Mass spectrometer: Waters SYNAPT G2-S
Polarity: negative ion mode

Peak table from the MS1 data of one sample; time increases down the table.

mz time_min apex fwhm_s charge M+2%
134.036 12.45 2.2e2 32 - -
157.011 12.47 2.5e2 12 - -
266.150 12.49 3.6e2 9 - -
425.258 12.51 1.1e3 10 1 -
858.565 12.51 2.1e2 17 - -
321.211 12.54 2.1e3 14 1 -
425.364 12.54 5.3e2 6 - -
351.223 12.54 2.4e2 11 - -
218.012 12.54 2.2e2 30 - -
197.951 12.54 2.0e2 24 - -
397.229 12.56 4.2e2 10 - -
322.213 12.56 3.2e2 14 - -
206.985 12.56 2.7e2 8 - -
120.056 12.59 3.8e2 12 - -
349.205 12.61 3.1e2 19 - -
321.941 12.61 2.2e2 15 - -
106.041 12.63 4.2e2 15 - -
178.050 12.66 2.5e2 21 - -
397.222 12.66 2.5e2 9 - -
469.284 12.67 4.1e2 10 1 -
322.047 12.67 3.2e2 10 - -
362.238 12.67 2.9e2 21 - -
423.985 12.69 2.9e2 41 - -
335.021 12.69 2.2e2 9 - -
470.948 12.71 2.2e2 8 - -
157.052 12.73 2.5e2 25 - -
834.566 12.73 2.3e2 13 - -
306.919 12.74 3.8e2 14 - -
341.143 12.74 2.4e2 13 - -
218.985 12.74 2.3e2 18 - -
206.987 12.76 2.4e2 14 - -
189.039 12.78 7.3e2 61 - -
180.972 12.78 2.2e2 25 - -
860.575 12.79 3.1e2 15 - -
205.013 12.86 3.6e2 77 - -
215.004 12.86 3.2e2 6 - -
860.585 12.86 3.0e2 22 - -
253.052 12.86 2.1e2 10 - -
808.557 12.87 3.4e2 11 - -
171.958 12.87 2.5e2 8 - -
